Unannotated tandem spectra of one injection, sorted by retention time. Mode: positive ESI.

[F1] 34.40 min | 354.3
* 313.3, 1000
* 354.4, 850
* 313.3, 699
* 167.2, 667
* 331.3, 634
* 265.7, 602
* 354.3, 602
* 317.7, 581
* 281.1, 559
* 329.3, 559

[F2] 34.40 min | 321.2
* 321.2, 1000
* 319.2, 352
* 275.2, 330
* 125.1, 307
* 271.1, 307
* 266.7, 302
* 321.2, 302
* 275.7, 296
* 247.2, 285
* 235.1, 279

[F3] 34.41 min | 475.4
* 473.3, 1000
* 475.4, 884
* 473.8, 469
* 423.8, 396
* 425.7, 348
* 166.1, 335
* 179.9, 329
* 98.0, 317
* 457.4, 293
* 385.2, 287

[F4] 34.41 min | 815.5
* 815.5, 1000
* 85.0, 195
* 465.3, 191
* 199.2, 188
* 599.1, 172
* 729.1, 172
* 797.4, 168
* 812.5, 168
* 499.3, 164
* 790.4, 164

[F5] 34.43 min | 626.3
* 626.3, 1000
* 626.4, 440
* 160.1, 349
* 626.0, 349
* 227.0, 343
* 65.0, 337
* 288.9, 325
* 626.4, 319
* 599.2, 307
* 445.3, 301

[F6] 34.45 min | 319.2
* 319.2, 1000
* 284.2, 588
* 275.2, 343
* 319.3, 326
* 275.7, 309
* 288.7, 303
* 266.7, 292
* 312.2, 292
* 113.0, 286
* 151.3, 286

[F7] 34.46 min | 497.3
* 495.3, 1000
* 326.4, 455
* 495.8, 427
* 464.3, 421
* 270.1, 407
* 458.8, 386
* 457.4, 359
* 482.3, 359
* 291.1, 338
* 497.3, 324

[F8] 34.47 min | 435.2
* 435.2, 1000
* 367.2, 562
* 435.3, 446
* 300.9, 392
* 121.0, 377
* 423.3, 377
* 278.8, 369
* 81.7, 362
* 195.0, 362
* 214.6, 362

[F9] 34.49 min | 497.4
* 497.3, 1000
* 495.3, 854
* 463.3, 635
* 375.1, 583
* 289.2, 552
* 369.1, 552
* 107.0, 542
* 215.1, 531
* 159.0, 490
* 253.2, 490

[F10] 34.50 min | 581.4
* 581.4, 1000
* 578.7, 286
* 499.3, 281
* 187.3, 260
* 227.2, 255
* 287.9, 240
* 253.1, 234
* 536.8, 234
* 330.9, 229
* 581.5, 229

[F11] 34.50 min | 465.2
* 463.3, 1000
* 188.1, 350
* 424.8, 350
* 171.0, 294
* 465.2, 289
* 119.1, 283
* 178.6, 272
* 200.2, 267
* 229.2, 256
* 227.2, 250

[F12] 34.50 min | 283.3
* 283.3, 1000
* 265.2, 850
* 246.8, 678
* 241.2, 667
* 171.1, 632
* 201.1, 632
* 95.1, 575
* 251.2, 575
* 250.2, 563
* 283.3, 563

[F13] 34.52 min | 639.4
* 639.4, 1000
* 639.5, 338
* 607.4, 298
* 368.3, 273
* 589.7, 268
* 618.7, 268
* 639.6, 258
* 275.6, 252
* 376.2, 247
* 637.4, 247

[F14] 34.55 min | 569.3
* 567.4, 1000
* 227.0, 786
* 263.1, 582
* 420.2, 531
* 360.5, 510
* 550.2, 510
* 554.4, 510
* 363.0, 500
* 469.8, 479
* 566.3, 479

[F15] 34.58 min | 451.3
* 451.3, 1000
* 418.8, 363
* 153.0, 356
* 254.2, 356
* 373.2, 356
* 395.7, 356
* 390.2, 349
* 197.1, 329
* 387.1, 322
* 387.3, 315

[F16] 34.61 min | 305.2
* 305.2, 1000
* 303.2, 638
* 305.2, 578
* 305.2, 552
* 157.9, 509
* 252.2, 500
* 121.0, 483
* 57.7, 466
* 291.7, 466
* 282.2, 448

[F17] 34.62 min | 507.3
* 507.3, 1000
* 332.7, 259
* 171.5, 245
* 295.3, 245
* 411.8, 241
* 473.8, 232
* 350.8, 228
* 188.9, 219
* 350.1, 219
* 415.9, 219

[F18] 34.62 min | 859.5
* 859.5, 1000
* 402.3, 611
* 227.2, 500
* 816.2, 444
* 419.2, 407
* 682.2, 407
* 597.8, 389
* 722.5, 389
* 846.0, 389
* 859.6, 389

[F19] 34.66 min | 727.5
* 727.5, 1000
* 365.7, 354
* 409.3, 307
* 580.3, 302
* 419.2, 286
* 670.4, 266
* 322.3, 260
* 508.3, 260
* 704.8, 260
* 725.4, 255

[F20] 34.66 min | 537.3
* 537.3, 1000
* 221.6, 553
* 534.5, 512
* 234.0, 488
* 295.2, 431
* 298.1, 398
* 469.3, 398
* 125.1, 390
* 317.2, 390
* 292.2, 382

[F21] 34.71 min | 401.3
* 401.3, 1000
* 401.4, 466
* 277.9, 399
* 245.1, 362
* 341.3, 350
* 346.3, 350
* 151.0, 337
* 367.8, 337
* 385.3, 313
* 227.1, 307

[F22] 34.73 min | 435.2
* 435.2, 1000
* 391.6, 376
* 435.2, 358
* 349.3, 335
* 299.1, 306
* 93.4, 295
* 188.5, 283
* 423.3, 283
* 119.1, 266
* 53.5, 260

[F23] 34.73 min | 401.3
* 401.3, 1000
* 360.7, 240
* 344.7, 204
* 373.9, 178
* 90.1, 175
* 133.0, 175
* 154.4, 175
* 331.2, 171
* 380.7, 171
* 382.3, 160

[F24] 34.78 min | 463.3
* 463.3, 1000
* 263.1, 518
* 177.1, 311
* 244.0, 280
* 460.3, 280
* 419.5, 264
* 461.3, 264
* 83.1, 244
* 379.6, 238
* 174.5, 228

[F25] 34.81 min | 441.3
* 441.3, 1000
* 431.4, 339
* 438.8, 339
* 133.1, 305
* 394.9, 281
* 402.8, 270
* 439.3, 270
* 281.2, 264
* 441.4, 264
* 159.0, 253

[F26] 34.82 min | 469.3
* 469.2, 1000
* 469.3, 888
* 469.6, 361
* 303.3, 355
* 427.1, 349
* 227.2, 343
* 120.0, 331
* 149.1, 331
* 425.2, 290
* 318.6, 284

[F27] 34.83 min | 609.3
* 609.3, 1000
* 606.8, 318
* 583.0, 289
* 321.2, 279
* 265.1, 274
* 323.3, 259
* 151.1, 234
* 588.4, 234
* 407.0, 229
* 606.9, 229

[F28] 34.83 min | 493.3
* 491.3, 1000
* 493.3, 969
* 189.3, 531
* 468.2, 477
* 493.0, 408
* 252.2, 400
* 395.1, 392
* 383.2, 346
* 493.2, 346
* 241.9, 338

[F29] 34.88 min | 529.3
* 529.3, 1000
* 456.6, 475
* 133.1, 458
* 501.2, 392
* 249.1, 383
* 366.3, 383
* 412.9, 375
* 455.3, 375
* 499.9, 375
* 518.8, 375

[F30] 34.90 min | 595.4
* 595.4, 1000
* 176.1, 182
* 541.3, 172
* 307.3, 168
* 495.3, 168
* 435.8, 161
* 469.3, 161
* 312.2, 158
* 331.2, 155
* 578.8, 155

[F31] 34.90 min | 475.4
* 475.4, 1000
* 441.3, 792
* 475.8, 644
* 158.8, 624
* 318.9, 604
* 473.3, 604
* 121.0, 544
* 153.0, 544
* 417.6, 535
* 454.6, 525

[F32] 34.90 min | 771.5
* 771.5, 1000
* 375.2, 261
* 227.2, 251
* 694.8, 246
* 500.8, 242
* 227.0, 237
* 691.7, 237
* 485.7, 208
* 767.4, 208
* 385.2, 175

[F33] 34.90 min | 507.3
* 507.3, 1000
* 102.1, 298
* 243.1, 288
* 424.1, 283
* 346.7, 273
* 353.1, 263
* 504.3, 252
* 507.4, 252
* 167.0, 237
* 177.1, 237

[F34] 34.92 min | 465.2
* 463.3, 1000
* 463.3, 778
* 119.1, 567
* 166.1, 303
* 398.2, 281
* 370.4, 276
* 304.4, 265
* 327.2, 265
* 462.2, 265
* 397.3, 260

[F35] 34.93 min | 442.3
* 439.3, 1000
* 442.2, 821
* 424.2, 679
* 307.7, 667
* 353.6, 628
* 406.2, 615
* 315.2, 602
* 431.4, 602
* 440.6, 590
* 341.0, 577

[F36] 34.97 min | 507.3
* 507.3, 1000
* 505.3, 395
* 507.4, 365
* 507.1, 335
* 133.1, 329
* 172.0, 329
* 374.3, 317
* 115.1, 293
* 505.2, 287
* 67.9, 281

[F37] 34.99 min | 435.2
* 435.2, 1000
* 435.2, 195
* 432.3, 173
* 187.8, 121
* 386.3, 119
* 404.1, 119
* 290.6, 117
* 379.9, 117
* 407.0, 115
* 217.2, 113

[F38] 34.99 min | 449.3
* 449.3, 1000
* 149.0, 534
* 417.3, 366
* 447.7, 325
* 262.3, 283
* 227.0, 278
* 304.1, 272
* 362.1, 272
* 402.9, 272
* 408.3, 262

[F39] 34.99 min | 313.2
* 313.2, 1000
* 187.0, 316
* 256.9, 290
* 161.1, 285
* 258.2, 285
* 139.1, 280
* 236.1, 254
* 237.9, 254
* 247.9, 254
* 123.1, 244

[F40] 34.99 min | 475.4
* 475.4, 1000
* 210.6, 411
* 442.9, 354
* 210.1, 342
* 475.3, 335
* 171.0, 329
* 278.1, 323
* 304.6, 323
* 205.1, 291
* 473.3, 291

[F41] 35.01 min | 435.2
* 435.2, 1000
* 167.6, 214
* 432.3, 207
* 379.3, 188
* 425.4, 184
* 281.5, 178
* 238.9, 175
* 258.8, 175
* 184.9, 165
* 328.3, 162

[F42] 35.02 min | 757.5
* 757.5, 1000
* 419.2, 542
* 558.3, 359
* 554.0, 320
* 363.3, 307
* 358.4, 301
* 617.8, 301
* 723.9, 294
* 605.4, 288
* 670.5, 288

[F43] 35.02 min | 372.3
* 354.3, 1000
* 353.3, 403
* 336.3, 387
* 337.3, 387
* 302.1, 370
* 355.3, 365
* 255.2, 343
* 265.2, 326
* 370.2, 321
* 165.1, 315

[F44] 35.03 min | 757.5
* 757.5, 1000
* 419.2, 697
* 420.2, 500
* 144.1, 447
* 569.2, 386
* 705.4, 364
* 690.7, 341
* 141.1, 333
* 199.1, 333
* 705.7, 333

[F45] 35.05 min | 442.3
* 440.3, 1000
* 442.2, 1000
* 392.2, 947
* 102.1, 893
* 397.2, 839
* 416.2, 839
* 359.0, 822
* 440.3, 822
* 341.2, 804
* 414.8, 786

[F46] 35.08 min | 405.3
* 405.3, 1000
* 293.1, 147
* 230.1, 136
* 250.2, 136
* 267.3, 129
* 250.8, 114
* 95.1, 111
* 348.8, 111
* 382.3, 111
* 251.2, 109

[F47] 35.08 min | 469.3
* 469.3, 1000
* 466.8, 406
* 177.1, 391
* 157.1, 384
* 137.1, 376
* 380.9, 368
* 467.3, 368
* 469.3, 361
* 264.1, 353
* 413.4, 353

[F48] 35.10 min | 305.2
* 305.3, 1000
* 305.2, 785
* 301.1, 418
* 212.2, 401
* 305.2, 367
* 262.6, 350
* 260.9, 339
* 274.7, 328
* 210.9, 305
* 285.0, 305

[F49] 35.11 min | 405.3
* 405.3, 1000
* 405.2, 225
* 388.3, 179
* 120.1, 162
* 381.7, 159
* 263.9, 157
* 368.3, 157
* 227.0, 151
* 107.3, 146
* 305.9, 146

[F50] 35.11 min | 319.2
* 319.2, 1000
* 284.2, 448
* 307.2, 441
* 266.2, 420
* 259.1, 392
* 278.7, 364
* 102.5, 357
* 135.1, 343
* 289.7, 343
* 317.2, 343

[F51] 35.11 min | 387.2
* 387.2, 1000
* 385.2, 371
* 259.2, 258
* 364.3, 249
* 356.0, 239
* 325.3, 235
* 384.5, 225
* 57.3, 221
* 208.9, 221
* 344.8, 221

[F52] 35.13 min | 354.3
* 331.3, 1000
* 313.3, 454
* 354.4, 437
* 304.2, 419
* 129.1, 408
* 139.1, 385
* 334.7, 362
* 175.1, 345
* 301.2, 339
* 242.1, 322

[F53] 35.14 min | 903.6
* 903.6, 1000
* 581.7, 387
* 812.8, 343
* 814.0, 314
* 709.2, 307
* 833.5, 299
* 899.6, 277
* 750.6, 270
* 453.0, 255
* 566.9, 255

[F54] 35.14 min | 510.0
* 507.3, 1000
* 507.8, 944
* 508.3, 439
* 510.4, 367
* 224.1, 344
* 241.2, 317
* 327.4, 300
* 506.1, 272
* 199.0, 261
* 466.8, 261

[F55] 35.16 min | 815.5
* 815.5, 1000
* 576.7, 526
* 357.8, 440
* 812.5, 440
* 365.1, 431
* 741.7, 414
* 754.2, 414
* 191.1, 396
* 631.0, 396
* 708.7, 388

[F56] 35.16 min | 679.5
* 679.5, 1000
* 644.4, 904
* 571.9, 863
* 284.3, 753
* 227.2, 685
* 632.6, 644
* 133.1, 630
* 677.9, 616
* 649.9, 575
* 658.4, 562

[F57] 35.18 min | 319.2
* 319.2, 1000
* 275.9, 442
* 319.4, 435
* 269.3, 406
* 277.2, 406
* 284.7, 398
* 220.0, 384
* 198.2, 377
* 257.2, 377
* 276.6, 348

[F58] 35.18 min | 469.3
* 469.3, 1000
* 420.2, 207
* 419.8, 165
* 448.3, 156
* 401.2, 143
* 329.2, 137
* 434.3, 134
* 173.8, 131
* 426.3, 128
* 447.3, 128

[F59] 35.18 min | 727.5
* 727.5, 1000
* 702.4, 245
* 727.5, 245
* 616.2, 231
* 327.2, 216
* 373.2, 212
* 682.7, 212
* 677.7, 207
* 638.7, 202
* 506.8, 197

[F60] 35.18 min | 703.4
* 703.4, 1000
* 683.1, 210
* 271.1, 174
* 638.2, 168
* 237.1, 158
* 673.4, 155
* 359.9, 152
* 141.1, 148
* 277.1, 148
* 430.9, 148

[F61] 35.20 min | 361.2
* 361.2, 1000
* 361.1, 526
* 361.2, 368
* 137.1, 302
* 143.8, 282
* 337.3, 282
* 335.9, 268
* 342.8, 258
* 361.3, 258
* 218.9, 254

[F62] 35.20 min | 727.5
* 727.5, 1000
* 724.5, 262
* 228.2, 200
* 720.4, 186
* 665.1, 179
* 590.4, 176
* 619.8, 172
* 659.3, 169
* 241.2, 162
* 669.4, 159

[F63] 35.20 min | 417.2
* 417.2, 1000
* 384.2, 724
* 64.7, 376
* 189.2, 362
* 417.3, 347
* 169.0, 319
* 185.1, 298
* 362.2, 298
* 235.1, 291
* 368.9, 291

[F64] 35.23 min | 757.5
* 757.5, 1000
* 361.2, 353
* 421.3, 259
* 141.1, 232
* 305.2, 228
* 315.0, 228
* 103.3, 210
* 227.0, 210
* 754.3, 205
* 384.8, 196

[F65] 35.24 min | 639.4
* 639.4, 1000
* 361.2, 203
* 157.1, 187
* 598.4, 178
* 637.5, 168
* 273.2, 165
* 121.0, 159
* 529.2, 159
* 255.2, 156
* 229.1, 153

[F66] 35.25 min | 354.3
* 354.3, 1000
* 332.3, 725
* 331.3, 692
* 313.3, 575
* 165.1, 542
* 92.1, 475
* 169.2, 458
* 322.3, 433
* 354.4, 433
* 271.1, 425

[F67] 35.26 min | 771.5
* 771.5, 1000
* 331.0, 514
* 484.1, 505
* 768.5, 495
* 697.4, 486
* 658.8, 467
* 701.8, 467
* 768.5, 457
* 221.6, 438
* 321.3, 438

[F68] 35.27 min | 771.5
* 771.5, 1000
* 768.4, 732
* 608.6, 537
* 321.3, 504
* 768.9, 455
* 562.7, 415
* 108.6, 398
* 473.3, 390
* 540.1, 358
* 704.4, 350

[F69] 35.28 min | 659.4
* 659.4, 1000
* 362.2, 432
* 566.9, 375
* 235.8, 358
* 657.4, 341
* 321.2, 307
* 657.0, 301
* 359.2, 284
* 260.9, 261
* 317.2, 261

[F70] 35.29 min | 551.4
* 551.4, 1000
* 551.6, 289
* 516.3, 237
* 314.3, 217
* 279.0, 201
* 283.3, 197
* 517.8, 189
* 551.5, 185
* 437.2, 173
* 526.5, 169

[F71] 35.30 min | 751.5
* 751.5, 1000
* 747.4, 410
* 749.4, 383
* 464.5, 333
* 748.4, 301
* 749.5, 301
* 233.2, 290
* 318.9, 273
* 361.2, 262
* 737.8, 240

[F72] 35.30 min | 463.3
* 463.3, 1000
* 463.3, 782
* 399.3, 408
* 423.2, 395
* 284.2, 347
* 199.6, 340
* 153.2, 320
* 420.3, 320
* 389.2, 313
* 394.4, 306

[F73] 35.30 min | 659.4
* 659.4, 1000
* 657.4, 315
* 596.8, 271
* 421.2, 250
* 634.8, 246
* 227.2, 241
* 610.4, 237
* 654.0, 233
* 281.6, 228
* 361.3, 228

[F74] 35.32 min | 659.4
* 659.4, 1000
* 361.2, 267
* 569.7, 226
* 657.9, 214
* 650.4, 207
* 317.2, 199
* 363.2, 195
* 341.2, 192
* 227.0, 188
* 657.3, 173

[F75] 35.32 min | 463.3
* 463.3, 1000
* 399.2, 453
* 375.2, 311
* 166.2, 263
* 227.2, 263
* 335.2, 242
* 195.1, 237
* 173.1, 221
* 355.2, 221
* 437.3, 221

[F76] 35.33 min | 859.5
* 859.5, 1000
* 733.1, 469
* 783.7, 422
* 400.1, 414
* 858.0, 391
* 227.2, 359
* 857.5, 352
* 815.4, 328
* 691.0, 320
* 610.8, 305

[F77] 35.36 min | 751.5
* 751.5, 1000
* 747.4, 215
* 747.5, 198
* 748.5, 167
* 469.3, 152
* 701.4, 133
* 749.4, 133
* 442.8, 128
* 141.1, 126
* 596.5, 123

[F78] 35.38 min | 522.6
* 522.6, 1000
* 485.8, 577
* 418.6, 558
* 420.3, 548
* 453.4, 529
* 519.8, 529
* 477.7, 510
* 237.2, 490
* 307.1, 490
* 479.2, 490

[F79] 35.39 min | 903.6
* 903.6, 1000
* 718.6, 606
* 828.4, 577
* 200.2, 567
* 762.3, 519
* 827.7, 519
* 846.7, 481
* 401.0, 442
* 852.7, 442
* 824.7, 423

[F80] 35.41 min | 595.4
* 595.4, 1000
* 592.3, 382
* 115.1, 292
* 592.4, 292
* 505.1, 271
* 181.2, 261
* 387.2, 246
* 477.2, 246
* 564.0, 241
* 298.2, 231

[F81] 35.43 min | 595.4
* 595.4, 1000
* 403.7, 240
* 577.6, 224
* 165.9, 211
* 322.2, 211
* 108.0, 199
* 593.4, 199
* 268.6, 183
* 227.2, 175
* 269.2, 171

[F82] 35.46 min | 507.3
* 507.3, 1000
* 244.9, 239
* 403.3, 239
* 507.4, 226
* 166.1, 222
* 255.0, 222
* 505.3, 222
* 307.3, 209
* 243.7, 201
* 273.1, 201

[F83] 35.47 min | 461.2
* 433.2, 1000
* 403.3, 800
* 459.3, 706
* 275.8, 682
* 377.2, 670
* 210.6, 659
* 379.1, 647
* 461.4, 635
* 352.1, 588
* 453.3, 588

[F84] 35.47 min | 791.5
* 791.5, 1000
* 341.3, 782
* 141.1, 521
* 789.5, 496
* 520.9, 479
* 349.3, 445
* 791.4, 420
* 371.3, 412
* 243.0, 403
* 449.2, 395

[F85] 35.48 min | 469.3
* 467.3, 1000
* 399.2, 963
* 469.3, 847
* 400.2, 591
* 412.9, 409
* 373.2, 365
* 466.5, 365
* 431.3, 358
* 217.1, 343
* 283.6, 336

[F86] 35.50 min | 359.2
* 277.1, 1000
* 341.2, 471
* 153.0, 449
* 278.1, 396
* 303.2, 387
* 171.0, 378
* 259.1, 333
* 167.0, 320
* 305.2, 276
* 117.0, 258

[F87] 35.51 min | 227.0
* 227.1, 1000
* 211.1, 800
* 212.9, 788
* 209.1, 694
* 127.0, 671
* 211.1, 659
* 225.1, 647
* 227.0, 647
* 145.0, 635
* 203.1, 624

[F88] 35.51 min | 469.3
* 399.2, 1000
* 400.2, 583
* 467.3, 522
* 469.3, 307
* 393.8, 271
* 467.8, 271
* 466.3, 266
* 370.3, 246
* 469.6, 236
* 105.1, 231

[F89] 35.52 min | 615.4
* 615.4, 1000
* 615.5, 438
* 392.7, 327
* 469.3, 298
* 239.1, 292
* 611.8, 281
* 531.5, 269
* 109.8, 263
* 133.1, 263
* 595.4, 263

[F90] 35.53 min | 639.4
* 639.4, 1000
* 227.2, 205
* 288.9, 181
* 391.8, 157
* 619.7, 150
* 130.2, 141
* 321.2, 136
* 602.9, 136
* 304.1, 131
* 365.2, 131

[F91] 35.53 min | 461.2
* 461.2, 1000
* 166.1, 966
* 68.2, 949
* 374.2, 949
* 417.2, 931
* 361.1, 897
* 391.2, 897
* 341.1, 862
* 459.4, 845
* 211.1, 828

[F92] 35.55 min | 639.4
* 639.4, 1000
* 358.2, 352
* 320.2, 311
* 637.3, 275
* 576.4, 271
* 155.0, 250
* 365.1, 250
* 639.7, 250
* 227.2, 245
* 344.9, 240

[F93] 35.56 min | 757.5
* 757.5, 1000
* 227.0, 362
* 380.6, 324
* 691.3, 324
* 722.9, 246
* 670.8, 237
* 153.2, 227
* 400.2, 222
* 752.1, 222
* 737.1, 213

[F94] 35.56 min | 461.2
* 459.3, 1000
* 461.2, 823
* 433.2, 463
* 226.1, 433
* 324.7, 415
* 461.3, 408
* 297.0, 366
* 395.3, 360
* 243.1, 354
* 234.0, 329

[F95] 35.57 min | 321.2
* 319.2, 1000
* 321.3, 333
* 321.2, 329
* 267.8, 266
* 266.2, 249
* 281.3, 249
* 321.2, 219
* 275.7, 215
* 247.3, 207
* 288.6, 203

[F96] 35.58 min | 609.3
* 609.3, 1000
* 606.4, 541
* 607.4, 509
* 586.0, 354
* 329.2, 348
* 327.2, 317
* 199.1, 311
* 311.3, 311
* 439.2, 267
* 609.1, 267

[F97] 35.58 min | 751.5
* 359.2, 1000
* 751.5, 977
* 751.5, 917
* 217.1, 776
* 259.1, 753
* 492.6, 682
* 749.5, 682
* 650.7, 588
* 749.5, 565
* 246.1, 553

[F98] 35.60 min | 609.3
* 609.3, 1000
* 575.3, 301
* 606.9, 290
* 509.3, 274
* 539.3, 263
* 456.2, 253
* 558.1, 242
* 490.1, 237
* 312.2, 226
* 302.0, 215

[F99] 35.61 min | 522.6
* 522.6, 1000
* 507.5, 331
* 520.6, 255
* 395.5, 240
* 359.2, 236
* 499.2, 217
* 486.8, 190
* 270.3, 179
* 298.4, 179
* 335.1, 167

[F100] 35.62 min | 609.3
* 609.3, 1000
* 609.4, 204
* 130.0, 187
* 255.6, 180
* 466.1, 180
* 571.8, 158
* 591.2, 155
* 311.2, 151
* 343.5, 151
* 442.8, 151

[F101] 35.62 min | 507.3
* 507.3, 1000
* 409.3, 384
* 257.1, 331
* 196.1, 305
* 227.0, 305
* 377.2, 305
* 504.3, 305
* 323.2, 298
* 371.2, 298
* 399.2, 298

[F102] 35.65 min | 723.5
* 723.5, 1000
* 702.1, 790
* 723.5, 729
* 500.8, 716
* 111.1, 691
* 721.4, 691
* 564.8, 629
* 461.1, 617
* 420.2, 605
* 388.2, 556

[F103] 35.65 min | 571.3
* 571.3, 1000
* 133.1, 458
* 265.2, 338
* 96.1, 324
* 535.3, 324
* 525.8, 317
* 187.2, 310
* 431.9, 303
* 569.3, 303
* 571.4, 303

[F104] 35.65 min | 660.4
* 658.4, 1000
* 660.4, 719
* 641.1, 707
* 241.2, 683
* 575.4, 634
* 207.3, 622
* 399.2, 622
* 574.8, 609
* 205.1, 598
* 568.9, 573

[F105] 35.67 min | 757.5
* 757.5, 1000
* 757.4, 375
* 470.3, 235
* 352.2, 208
* 185.1, 201
* 685.2, 193
* 691.6, 193
* 141.1, 182
* 361.2, 182
* 418.9, 182

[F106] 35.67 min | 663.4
* 663.4, 1000
* 661.4, 281
* 660.4, 266
* 616.0, 227
* 311.3, 209
* 469.4, 201
* 198.9, 198
* 359.2, 180
* 509.2, 176
* 661.4, 166

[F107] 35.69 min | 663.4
* 663.4, 1000
* 660.4, 312
* 661.5, 246
* 321.1, 184
* 615.8, 184
* 399.2, 159
* 566.7, 156
* 156.1, 153
* 616.4, 150
* 575.7, 146

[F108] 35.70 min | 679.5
* 679.5, 1000
* 327.2, 337
* 133.1, 326
* 658.4, 321
* 655.4, 315
* 228.0, 309
* 677.5, 304
* 227.0, 276
* 677.4, 276
* 300.9, 271

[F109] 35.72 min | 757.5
* 757.5, 1000
* 469.3, 417
* 625.8, 296
* 341.2, 277
* 670.8, 277
* 265.1, 272
* 133.6, 248
* 364.3, 248
* 417.3, 243
* 483.8, 238

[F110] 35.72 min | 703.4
* 419.2, 1000
* 703.4, 884
* 514.5, 482
* 688.4, 455
* 700.5, 455
* 700.4, 447
* 636.2, 438
* 46.5, 411
* 390.9, 411
* 304.2, 402

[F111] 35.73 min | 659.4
* 659.4, 1000
* 659.4, 780
* 655.9, 550
* 525.9, 530
* 637.4, 480
* 319.2, 470
* 596.8, 450
* 591.4, 440
* 655.4, 430
* 399.2, 420

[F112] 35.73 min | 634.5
* 631.4, 1000
* 582.2, 933
* 322.2, 900
* 634.8, 884
* 634.4, 867
* 482.8, 784
* 121.1, 750
* 419.2, 750
* 265.2, 733
* 632.9, 733

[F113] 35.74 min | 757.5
* 757.5, 1000
* 753.5, 343
* 283.3, 303
* 635.3, 286
* 405.4, 274
* 255.2, 263
* 552.8, 263
* 727.5, 263
* 678.2, 257
* 691.2, 246

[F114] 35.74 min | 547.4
* 547.4, 1000
* 209.1, 226
* 524.3, 226
* 240.1, 209
* 390.3, 176
* 528.0, 172
* 186.1, 169
* 511.3, 169
* 508.5, 166
* 544.8, 166

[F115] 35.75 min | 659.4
* 659.4, 1000
* 490.6, 376
* 656.3, 318
* 419.2, 306
* 228.2, 293
* 596.8, 287
* 659.3, 287
* 503.3, 280
* 327.7, 268
* 598.7, 261

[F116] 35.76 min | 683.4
* 683.4, 1000
* 679.5, 181
* 681.5, 177
* 680.5, 172
* 679.5, 163
* 368.3, 158
* 342.0, 154
* 309.5, 124
* 523.6, 122
* 658.7, 122

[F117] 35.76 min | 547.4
* 547.4, 1000
* 545.4, 353
* 544.4, 307
* 209.0, 280
* 504.5, 271
* 143.0, 261
* 527.0, 261
* 158.1, 257
* 544.0, 257
* 195.4, 252

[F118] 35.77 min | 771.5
* 771.5, 1000
* 397.3, 274
* 375.3, 270
* 227.0, 265
* 771.5, 256
* 700.2, 251
* 637.7, 246
* 769.0, 246
* 540.3, 228
* 767.5, 228

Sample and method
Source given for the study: mouse
Acquired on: maXis
Data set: Autism MIA mouse model 20140808
Keywords: proteomics
Accession: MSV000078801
